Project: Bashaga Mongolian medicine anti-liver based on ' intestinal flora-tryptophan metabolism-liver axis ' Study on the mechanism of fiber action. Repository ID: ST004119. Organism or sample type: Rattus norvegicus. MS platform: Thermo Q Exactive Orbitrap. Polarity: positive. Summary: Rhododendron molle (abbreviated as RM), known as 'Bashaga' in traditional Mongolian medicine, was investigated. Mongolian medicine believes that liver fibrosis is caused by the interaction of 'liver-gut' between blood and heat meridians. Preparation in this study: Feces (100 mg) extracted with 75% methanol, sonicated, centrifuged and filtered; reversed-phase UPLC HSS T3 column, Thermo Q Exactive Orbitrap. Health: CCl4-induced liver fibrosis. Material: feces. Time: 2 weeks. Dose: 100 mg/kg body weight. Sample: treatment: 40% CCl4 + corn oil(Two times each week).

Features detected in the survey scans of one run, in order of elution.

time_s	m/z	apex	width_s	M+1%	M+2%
434	393.2608	5.9e5	15	-	-
434	468.3673	5.9e5	10	-	-
434	507.2688	5.7e5	13	-	-
434	425.3046	5.1e5	23	-	-
434	369.2782	5.0e5	13	-	-
434	483.3083	5.0e5	21	-	-
434	546.3211	4.5e5	8	-	-
434	437.3263	3.0e5	21	-	-
436	823.5416	2.3e6	8	59	-
436	159.1167	2.3e6	10	-	-
436	192.0654	2.2e6	13	-	-
436	163.1481	2.1e6	10	-	-
436	187.1480	2.0e6	10	-	-
436	564.3313	1.7e6	8	22	-
436	456.3074	1.7e6	8	-	-
436	173.1325	1.7e6	13	-	-
436	398.3050	1.7e6	8	-	-
436	257.2260	1.6e6	8	22	-
436	193.1223	1.5e6	10	-	-
436	145.1012	1.5e6	13	-	-
436	287.2002	1.4e6	10	-	-
436	237.1847	1.4e6	10	-	-
436	131.0856	1.3e6	10	-	-
436	217.1949	1.3e6	10	-	-
436	410.3264	1.2e6	8	-	-
436	273.1844	1.1e6	10	-	-
436	211.1479	1.1e6	8	-	-
436	248.1481	9.7e5	13	-	-
436	620.2977	9.2e5	8	-	-
436	223.1691	9.1e5	13	-	-
436	286.2559	9.1e5	13	-	-
436	485.2875	8.7e5	13	-	-
436	233.1535	8.3e5	13	-	-
436	227.1793	8.1e5	8	-	-
436	109.1013	7.5e5	8	-	-
436	185.1324	7.3e5	10	-	-
436	170.0964	6.9e5	28	-	-
436	175.1117	6.8e5	13	-	-
436	426.3567	6.5e5	10	-	-
436	151.1116	5.9e5	8	-	-
436	487.2870	3.6e5	21	-	-
436	171.1167	3.5e5	19	-	-
436	128.0496	3.0e5	8	-	-
436	115.0545	2.7e5	10	-	-
436	132.0808	2.6e5	11	-	-
436	137.0961	2.5e5	15	-	-
436	517.3133	2.4e5	36	-	-
436	447.2714	2.2e5	32	-	-
436	475.3783	2.0e5	17	-	-
438	399.3576	1.8e6	6	-	-
438	838.5040	1.8e6	8	-	-
438	291.1953	1.8e6	13	17	-
438	481.3286	1.7e6	10	-	-
438	177.1273	1.6e6	10	-	-
438	167.1066	1.5e6	10	-	-
438	309.2055	1.4e6	13	-	-
438	257.1534	1.4e6	13	-	-
438	412.2735	1.4e6	8	-	-
438	488.2455	1.3e6	13	30	-
438	289.2161	1.3e6	10	-	-
438	665.4593	1.3e6	15	51	-
438	241.1948	1.3e6	10	-	-
438	829.5540	1.2e6	8	-	-
438	297.2571	1.1e6	8	-	-
438	225.1636	9.3e5	8	-	-
438	229.1585	9.3e5	10	-	-
438	169.1222	8.9e5	8	-	-
438	189.1273	8.9e5	8	-	-
438	174.0549	8.1e5	11	-	-
438	477.3190	8.0e5	13	-	-
438	834.5080	7.9e5	8	-	-
438	515.3711	7.9e5	34	-	-
438	529.2492	7.3e5	13	-	-
438	315.2319	7.3e5	8	-	-
438	163.1116	6.9e5	10	-	-
438	663.4438	6.6e5	23	-	-
438	213.1637	6.3e5	10	-	-
438	199.1480	6.0e5	13	-	-
438	497.3237	5.8e5	15	-	-
438	203.1430	5.8e5	21	-	-
438	844.5087	5.2e5	32	-	-
438	311.2730	5.1e5	8	-	-
438	563.3546	4.7e5	21	-	-
438	155.1066	3.8e5	10	-	-
438	255.2104	2.4e5	56	-	-
438	201.2350	1.6e5	43	-	-
440	342.3365	1.8e6	9	-	-
440	544.3397	1.4e6	10	50	-
440	600.3576	1.1e6	11	-	-
440	443.3149	9.2e5	11	-	-
440	866.5361	8.2e5	10	-	-
440	371.2398	7.8e5	11	-	-
440	239.1429	7.4e5	13	-	-
440	331.2475	6.8e5	9	-	-
440	516.2335	6.7e5	10	-	-
440	157.1012	4.0e5	15	-	-
440	577.2327	3.7e5	15	-	-
440	165.0910	3.2e5	17	-	-
440	593.4020	3.2e5	26	-	-
440	558.4625	3.1e5	13	-	-
440	257.1897	2.8e5	8	-	-
442	337.2523	2.2e6	9	-	-
442	892.5503	2.1e6	15	54	14
442	299.2578	1.3e6	9	-	-
442	281.2473	1.2e6	15	-	-
442	339.2507	8.4e5	6	-	-
442	805.5567	6.6e5	9	-	-
442	405.3143	5.8e5	17	-	-
442	219.1378	4.5e5	17	-	-
442	670.3633	3.9e5	26	-	-
442	247.2052	3.7e5	13	-	-
442	391.2838	2.1e5	37	-	-
442	467.3141	1.9e5	22	-	-
445	263.1640	2.2e6	6	-	-
445	391.3351	1.1e6	9	-	-
445	471.3469	9.5e5	11	28	-
445	233.1898	8.9e5	9	-	-
445	503.3703	8.2e5	23	36	-
445	437.1696	5.5e5	15	-	-
445	485.3240	5.0e5	17	-	-
445	413.3046	4.8e5	54	-	-
445	471.3092	4.7e5	28	-	-
445	324.2717	4.2e5	9	-	-
445	245.1534	3.4e5	9	-	-
445	179.1430	2.7e5	11	-	-
445	335.2191	2.3e5	15	-	-
445	237.1483	2.1e5	22	-	-
445	429.2994	1.9e5	46	-	-
445	327.2680	1.7e5	24	-	-
447	293.2109	2.0e6	17	23	-
447	128.9509	2.6e5	81	-	-
447	514.3584	2.3e5	33	-	-
447	152.9949	2.2e5	33	-	-
447	689.4001	1.9e5	37	-	-
447	130.1638	1.7e5	17	-	-
447	158.9614	1.6e5	50	-	-
449	394.2772	2.1e6	9	29	-
449	441.3722	1.6e6	11	33	-
449	419.3303	9.6e5	9	-	-
449	459.3832	5.7e5	9	-	-
449	498.3269	4.7e5	15	-	-
449	439.2832	1.9e5	15	-	-
451	417.2958	1.4e6	9	-	-
451	411.3256	1.2e6	13	26	-
451	263.2368	8.6e5	9	-	-
451	506.3839	8.1e5	11	-	-
451	393.3148	6.4e5	11	-	-
451	488.3730	5.2e5	9	-	-
451	353.2665	5.1e5	11	-	-
451	391.2452	4.7e5	17	-	-
451	311.2214	4.5e5	15	-	-
451	358.3677	4.2e5	9	-	-
451	399.2860	3.3e5	13	-	-
451	245.2259	2.3e5	13	-	-
451	184.0029	2.0e5	46	-	-
451	526.3015	2.0e5	13	-	-
453	439.3205	2.4e6	9	27	-
453	421.3093	7.2e5	9	-	-
453	326.3778	6.6e5	9	-	-
453	401.3415	6.4e5	11	-	-
453	371.2943	4.6e5	9	-	-
453	456.3190	2.0e5	9	-	-
453	412.2325	1.8e5	28	-	-
455	441.3008	3.2e5	20	-	-
455	449.3261	3.2e5	15	-	-
455	112.5198	2.7e5	20	-	-
455	443.3880	1.7e5	37	-	-
458	496.3396	2.0e6	9	-	-
458	417.3361	1.6e6	11	29	-
458	540.3681	1.6e6	9	-	-
458	401.2873	1.3e6	7	21	-
458	462.2980	9.1e5	9	-	-
458	473.3623	5.2e5	13	-	-
458	470.3665	4.8e5	13	-	-
458	618.4205	3.4e5	30	55	-
458	367.2994	3.4e5	9	-	-
458	574.3945	3.0e5	26	45	-
458	437.3047	2.8e5	13	-	-
458	125.9864	2.3e5	48	-	-
458	383.3668	2.3e5	48	-	-
458	706.4725	2.1e5	15	-	-
458	171.9930	1.9e5	55	-	-
460	399.3255	2.1e6	18	29	-
460	466.3351	1.3e6	9	-	-
460	485.2490	9.7e5	11	-	-
460	426.3434	8.1e5	11	-	-
460	307.2266	5.5e5	9	-	-
460	347.2204	4.8e5	11	-	-
460	507.2312	4.2e5	11	-	-
460	695.3396	3.4e5	28	39	-
460	662.4473	3.3e5	17	-	-
460	200.2451	2.9e5	63	-	-
460	447.3110	2.6e5	11	-	-
460	123.0405	2.4e5	65	-	-
460	631.3586	2.3e5	26	-	-
460	377.2626	2.1e5	46	-	-
460	491.2981	1.8e5	11	-	-
460	242.2840	1.7e5	46	-	-
462	351.2528	2.1e6	9	18	-
462	488.3171	6.2e5	9	39	-
462	404.2823	3.2e5	9	-	-
462	333.2422	3.0e5	9	-	-
462	167.1431	2.9e5	17	-	-
464	219.2107	2.3e6	17	-	-
464	476.2746	1.3e6	11	-	-
464	436.2818	1.3e6	9	-	-
464	333.2034	1.0e6	11	-	-
464	149.1325	7.8e5	15	-	-
464	207.1743	5.5e5	11	-	-
464	135.1169	4.9e5	17	-	-
464	163.1481	4.4e5	20	-	-
464	245.1899	4.3e5	15	-	-
464	195.1745	4.2e5	9	-	-
464	497.3230	4.1e5	11	-	-
464	139.1118	3.1e5	20	-	-
464	181.1588	2.7e5	24	-	-
466	295.2266	1.5e6	11	19	-
466	381.3150	1.2e6	11	37	-
466	219.1743	9.7e5	11	-	-
466	504.3084	5.0e5	9	-	-
466	683.5052	4.6e5	11	-	-
466	263.2003	4.0e5	9	-	-
466	331.2626	3.6e5	11	-	-
466	403.3355	2.6e5	9	-	-
466	313.2372	2.1e5	26	-	-
468	371.2583	1.0e6	9	19	-
468	383.3307	1.0e6	11	28	-
468	644.4210	7.8e5	17	36	-
468	339.2890	4.5e5	13	-	-
468	459.3105	3.5e5	11	-	-
468	703.3869	3.4e5	9	-	-
468	365.3202	2.8e5	22	-	-
468	102.5359	2.6e5	52	-	-
468	407.2940	2.4e5	11	-	-
468	316.2482	2.1e5	13	-	-
468	470.2751	1.9e5	52	-	-
468	151.1118	1.8e5	22	-	-
471	658.4001	9.8e5	13	33	-
471	291.1952	6.6e5	11	-	-
471	331.1880	4.8e5	9	-	-
471	309.2058	4.3e5	9	-	-
471	325.2370	4.3e5	11	-	-
471	728.4051	2.8e5	31	-	-
471	637.4280	2.6e5	65	-	-
471	336.2377	1.9e5	118	-	-
471	756.4551	1.9e5	48	-	-
471	132.0350	1.7e5	28	-	-
473	300.2534	6.1e5	9	-	-
473	370.1885	4.5e5	9	-	-
473	310.2376	3.5e5	22	-	-
473	368.1881	2.7e5	15	-	-
473	499.3395	2.6e5	106	-	-
473	641.4011	2.1e5	11	-	-
473	372.1840	1.6e5	13	-	-
475	300.2717	1.5e6	13	23	-
475	518.3213	8.3e5	9	-	-
475	428.3732	7.2e5	9	-	-
475	389.3048	5.0e5	13	-	-
475	367.3359	3.4e5	11	-	-
479	423.3618	2.2e6	11	38	-
479	443.1827	1.6e6	11	26	-
479	441.3727	1.1e6	11	37	-
479	465.1648	9.7e5	9	-	-
479	311.2214	6.1e5	9	-	-
479	525.3549	4.3e5	9	-	-
479	349.2346	3.8e5	13	-	-
479	501.3031	3.4e5	11	-	-
479	343.2987	3.3e5	9	-	-
479	309.2421	3.3e5	15	-	-
479	470.8319	3.0e5	74	-	-
482	351.2504	2.3e6	9	23	-
482	311.2578	1.6e6	11	-	-
482	297.2423	1.3e6	11	18	-
482	483.3444	1.3e6	9	31	-
482	411.3620	1.1e6	33	30	-
482	423.3256	8.6e5	24	-	-
482	720.5244	8.2e5	89	47	-
482	407.3305	7.1e5	9	-	-
482	261.2212	6.6e5	11	-	-
482	299.2580	5.9e5	9	-	-
482	317.2685	5.7e5	9	-	-
482	200.2293	5.3e5	18	-	-
482	473.3250	4.5e5	11	-	-
482	739.3662	4.5e5	96	-	-
482	367.2994	4.0e5	9	-	-
482	725.4797	3.9e5	70	-	-
482	459.8095	3.9e5	50	64	-
482	461.3627	3.7e5	11	-	-
482	681.4537	3.7e5	91	48	-
482	433.3313	3.5e5	11	-	-
482	661.5242	2.8e5	11	-	-
482	633.4362	2.6e5	15	65	-
482	130.1641	2.0e5	33	-	-
482	203.9711	1.7e5	39	-	-
482	805.4371	1.6e5	24	-	-
484	501.3578	2.3e6	54	56	-
484	479.3455	2.0e6	37	55	-
484	459.3468	1.8e6	9	28	-
484	523.3723	1.7e6	24	72	-
484	468.3684	1.7e6	9	-	-
484	441.3366	1.5e6	13	-	-
484	545.3842	1.4e6	50	64	-
484	401.3415	1.2e6	11	29	-
484	522.3553	1.2e6	9	-	-
484	764.5505	9.4e5	55	51	18
484	344.3523	8.3e5	9	-	-
484	503.8358	7.3e5	65	20	-
484	293.2473	7.2e5	13	-	-
484	370.2951	6.3e5	9	-	-
484	413.3414	6.0e5	39	-	-
484	525.8490	5.8e5	68	61	-
484	589.4102	5.8e5	26	94	-
484	896.6291	5.7e5	39	54	-
484	429.3730	5.3e5	31	30	-
484	676.4983	5.3e5	74	-	-
484	200.2275	4.5e5	59	-	-
484	547.8621	4.2e5	87	38	-
484	769.5058	3.3e5	68	-	-
484	492.8451	3.2e5	33	68	-
484	569.8750	3.1e5	35	-	-
484	384.3340	3.0e5	11	-	-
484	800.4807	2.7e5	85	42	-
484	556.3690	2.5e5	11	-	-
484	592.3897	2.4e5	20	-	-
484	451.3548	2.0e5	37	-	-
484	761.4102	1.9e5	18	-	-
484	949.5859	1.9e5	41	-	-
484	369.3517	1.8e5	13	-	-
484	872.4488	1.7e5	15	-	-
484	326.2688	1.6e5	11	-	-
486	431.3118	1.6e6	11	22	-
486	455.3517	1.1e6	15	34	-
486	852.6029	8.8e5	41	43	-
486	567.3976	7.7e5	48	75	-
486	467.3151	5.7e5	11	-	-
486	454.3889	5.0e5	9	-	-
486	888.5336	4.4e5	57	61	-
486	932.5599	3.8e5	54	56	-
486	611.4233	2.9e5	31	72	-
486	976.5863	2.6e5	65	-	-
486	427.2839	2.5e5	11	-	-
486	940.6555	2.4e5	87	-	-
486	813.5314	2.3e5	104	-	-
486	453.2946	2.3e5	20	-	-
486	591.8877	1.9e5	31	-	-
486	166.9908	1.8e5	154	-	-
486	954.5415	1.6e5	26	-	-
488	417.3365	9.2e5	11	-	-
488	481.8228	7.9e5	48	-	-
488	458.3344	7.0e5	13	-	-
488	387.2893	6.8e5	15	-	-
488	485.3257	6.7e5	9	-	-
488	421.3096	5.6e5	9	-	-
488	369.2788	4.8e5	11	-	-
488	481.3289	4.4e5	18	-	-
488	514.8579	2.4e5	41	-	-
488	726.4830	1.9e5	48	-	-
488	360.2272	1.8e5	28	-	-
490	357.2996	4.6e5	7	-	-
490	393.3148	1.8e5	26	-	-
493	543.2910	6.2e5	15	30	-
493	321.2421	3.4e5	20	-	-
493	565.2727	3.1e5	20	-	-
493	108.0232	1.7e5	96	-	-
495	326.2872	1.9e6	15	24	-
495	355.2629	1.3e6	17	25	-
495	353.2679	9.1e5	24	-	-
495	554.4200	9.0e5	13	46	-
495	144.0655	8.2e5	15	-	-
495	502.3610	5.8e5	26	-	-
495	337.2733	4.6e5	13	-	-
495	442.3757	4.3e5	13	-	-
495	659.3530	3.8e5	22	-	-
495	457.8336	3.4e5	61	-	-
495	482.8260	1.9e5	41	-	-
497	271.2265	1.9e6	9	-	-
497	225.2211	4.9e5	9	-	-
497	235.2054	3.4e5	11	-	-
497	473.3088	3.0e5	20	-	-
499	391.3356	1.9e6	9	29	-
499	365.2682	1.7e6	9	-	-
499	245.1898	1.6e6	15	-	-
499	237.2211	1.0e6	9	-	-
499	255.2317	9.9e5	9	-	-
499	313.2520	9.7e5	9	-	-
499	229.1949	9.3e5	13	-	-
499	393.2608	9.3e5	13	-	-
499	219.2106	6.6e5	9	-	-
499	247.2055	6.4e5	9	-	-
499	217.1951	6.3e5	13	-	-
499	468.3833	5.0e5	9	-	-
499	177.1273	3.8e5	9	-	-
499	312.3622	3.2e5	17	-	-
499	315.2681	2.5e5	11	-	-
499	401.3038	1.8e5	17	-	-
501	189.1637	2.3e6	11	-	-
501	233.1898	2.2e6	9	-	-
501	175.1481	2.2e6	9	16	-
501	204.1382	1.8e6	9	-	-
501	203.1793	1.7e6	9	-	-
